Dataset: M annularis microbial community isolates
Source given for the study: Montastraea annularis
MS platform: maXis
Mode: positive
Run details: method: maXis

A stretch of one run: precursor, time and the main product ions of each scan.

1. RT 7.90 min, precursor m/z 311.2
226.1 28
236.9 27
241.9 26
258.1 25
262.2 26
271.1 37
276.9 35
279.1 25
279.9 29
284.2 29
286.9 26
287.1 26
292.0 26
293.1 29
293.2 39
294.9 35
297.4 26
311.2 100

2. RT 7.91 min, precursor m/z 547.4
167.0 7
203.9 5
267.1 6
293.2 53
294.2 14
308.9 6
311.2 100
312.2 15
313.2 6
315.9 5
326.9 6
328.7 7
329.2 38
330.2 10
362.0 6
401.1 5
545.4 18
547.4 23

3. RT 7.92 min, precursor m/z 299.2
124.3 13
146.7 17
153.1 13
168.1 12
186.6 12
194.0 15
220.2 20
227.1 12
229.1 12
237.2 12
238.2 16
255.0 14
256.2 12
263.1 12
279.1 12
297.2 11
299.1 19
299.2 100

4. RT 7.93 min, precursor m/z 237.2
97.1 16
103.5 17
107.1 16
107.6 28
135.1 16
179.2 18
181.1 16
181.1 16
189.0 16
200.9 18
213.1 40
213.9 17
214.1 17
219.2 40
220.2 17
229.7 16
233.2 17
237.2 100

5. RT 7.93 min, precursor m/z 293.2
111.0 14
117.4 12
135.1 27
149.1 12
157.1 13
164.1 12
167.1 14
192.1 12
210.1 17
219.2 18
227.1 14
237.2 31
241.1 18
271.1 12
273.1 17
276.2 13
285.5 12
293.2 100

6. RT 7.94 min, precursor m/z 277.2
152.8 29
163.9 35
184.9 29
198.9 39
211.1 33
212.9 31
213.1 39
216.9 34
231.1 100
233.1 31
236.6 33
237.0 32
237.1 60
239.1 31
241.1 40
273.1 33
277.1 38
277.2 77

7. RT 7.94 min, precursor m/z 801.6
128.0 5
219.8 5
223.1 5
293.2 30
294.2 8
311.2 99
312.2 11
316.3 5
320.7 6
321.0 5
329.2 36
330.1 5
330.2 12
547.4 100
547.5 13
548.4 30
549.4 15
650.2 6

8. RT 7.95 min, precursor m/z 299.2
120.9 29
139.1 24
153.2 25
195.2 21
198.1 31
202.9 23
237.2 22
238.2 28
257.2 23
261.9 28
264.2 21
274.6 23
276.2 35
278.9 26
279.5 27
282.1 24
293.6 27
299.2 100

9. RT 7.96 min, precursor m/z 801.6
245.3 12
293.2 28
311.2 100
312.2 28
312.9 14
329.2 30
330.2 17
504.9 12
526.8 13
534.9 12
547.4 54
547.5 14
548.4 15
549.5 20
550.1 13
627.8 14
642.6 13
658.7 13

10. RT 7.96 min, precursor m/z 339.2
121.1 16
127.3 17
128.1 17
157.1 17
234.7 15
237.1 15
261.4 14
269.1 14
276.4 15
293.2 50
305.9 23
311.2 100
312.2 17
313.2 16
318.9 19
321.5 15
326.9 15
329.2 72

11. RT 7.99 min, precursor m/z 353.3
147.6 43
248.9 51
250.9 47
255.8 71
290.9 45
291.1 48
293.9 44
295.9 60
307.9 44
309.7 47
310.1 60
311.2 52
313.3 52
325.9 46
331.3 44
341.4 45
353.3 100
353.4 54

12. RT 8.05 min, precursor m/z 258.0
160.1 52
169.4 49
171.4 39
198.9 53
205.9 39
208.4 44
211.9 60
212.1 45
216.9 74
220.9 46
222.4 48
232.4 47
234.9 68
236.9 38
237.0 52
248.9 49
250.9 45
253.0 100

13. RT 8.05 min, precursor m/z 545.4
202.6 27
333.9 17
343.2 20
367.0 18
368.9 21
374.9 25
379.8 28
386.8 14
390.4 25
404.8 15
430.8 20
447.9 20
452.8 16
472.9 17
475.2 17
499.2 16
504.9 19
545.4 100

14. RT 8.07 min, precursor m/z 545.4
145.7 44
256.2 31
270.2 27
360.4 32
389.2 31
393.8 28
443.6 31
447.8 37
464.9 37
481.0 40
482.1 28
489.5 29
498.5 37
498.8 33
502.8 32
508.8 37
541.8 29
545.4 100

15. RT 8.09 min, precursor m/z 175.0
107.0 58
124.6 48
126.0 54
134.9 55
136.0 47
144.5 64
146.0 47
150.5 55
152.9 100
153.9 53
157.0 93
160.0 49
165.0 59
165.1 53
173.1 57
173.1 53
175.0 86
175.1 71

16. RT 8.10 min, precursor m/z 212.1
126.0 42
139.9 38
148.9 32
153.0 30
157.9 43
173.0 31
173.9 30
176.0 48
176.5 37
182.5 45
183.1 30
185.0 44
190.0 42
191.9 100
194.9 55
198.5 49
204.1 33
212.2 32

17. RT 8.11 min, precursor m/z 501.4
143.0 27
159.0 32
218.1 30
241.0 40
256.3 24
281.9 28
283.2 34
362.9 27
414.0 35
416.8 27
421.2 26
433.3 31
438.8 26
448.8 26
466.8 34
499.3 27
501.4 100
501.6 25

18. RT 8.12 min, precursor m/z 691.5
354.9 20
484.8 30
497.1 17
499.8 24
509.0 19
554.8 31
618.4 33
618.8 23
621.2 32
623.1 20
625.4 22
629.8 20
633.8 27
646.8 18
672.1 20
687.5 25
691.5 100
691.5 21

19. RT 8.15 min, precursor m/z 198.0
107.0 28
110.7 27
118.4 23
125.1 24
135.0 25
138.0 24
138.9 23
139.0 29
139.0 33
157.0 100
158.0 27
158.0 21
158.9 25
165.5 28
175.0 92
180.0 20
180.9 20
196.1 21

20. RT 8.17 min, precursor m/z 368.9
244.9 29
267.0 34
284.9 31
288.6 44
291.4 31
292.0 27
317.5 33
318.0 29
318.7 27
318.9 36
321.9 30
329.9 31
341.6 29
347.8 32
359.3 43
366.2 27
368.5 27
369.3 100

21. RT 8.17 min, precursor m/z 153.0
108.9 35
110.0 12
153.0 100

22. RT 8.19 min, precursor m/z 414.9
262.4 20
308.9 19
314.0 21
320.9 20
322.4 21
327.8 23
347.9 20
349.9 21
356.3 19
360.4 21
367.4 22
370.9 19
380.2 27
383.0 28
394.8 37
395.2 21
413.3 100
413.3 42

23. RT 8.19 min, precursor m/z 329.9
102.5 98
171.9 79
197.7 94
220.9 56
222.6 44
237.8 60
245.9 67
249.9 94
251.9 52
253.4 49
261.9 76
264.9 100
281.9 79
286.9 43
287.6 92
301.6 89
322.5 97
329.7 78

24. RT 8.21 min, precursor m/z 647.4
250.1 24
275.1 23
332.9 35
395.9 23
398.9 30
409.8 43
429.9 25
430.1 26
495.5 32
512.8 24
515.8 29
524.3 25
535.3 27
553.8 26
591.1 33
601.4 23
647.4 100
647.5 28

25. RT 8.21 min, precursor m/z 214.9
144.0 50
147.0 58
156.0 45
158.9 43
168.1 63
173.1 53
181.0 65
182.9 54
183.9 43
186.4 43
191.9 48
192.0 58
193.4 61
201.0 82
204.0 100
213.1 76
215.1 57
215.2 46

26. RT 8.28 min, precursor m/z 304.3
136.0 37
139.0 31
161.0 29
207.4 39
212.2 29
242.9 31
249.9 39
254.5 28
260.9 36
261.1 35
261.9 34
263.9 54
264.9 35
284.4 36
293.9 38
297.9 35
304.2 31
304.3 100

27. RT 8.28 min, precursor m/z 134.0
116.0 81
116.9 58
118.0 78
134.0 100
134.1 70

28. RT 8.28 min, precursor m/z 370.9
139.7 61
215.9 50
270.1 49
283.2 45
286.9 63
304.9 48
305.9 52
309.9 46
311.3 53
314.9 48
331.1 46
335.7 60
350.9 49
359.9 61
362.9 57
368.4 74
369.2 49
369.3 100

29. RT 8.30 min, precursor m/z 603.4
117.1 30
331.2 26
424.8 26
439.8 35
441.2 26
483.2 31
491.3 38
535.3 27
543.5 28
544.8 28
550.7 34
555.0 26
556.8 34
569.0 28
585.5 26
603.3 39
603.4 100
603.5 59

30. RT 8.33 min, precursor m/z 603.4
145.4 7
340.9 9
419.8 10
452.3 4
457.2 21
473.8 22
494.1 11
523.9 30
556.8 19
560.8 21
570.6 28
577.2 23
580.8 17
600.3 24
600.8 20
601.2 24
603.4 100
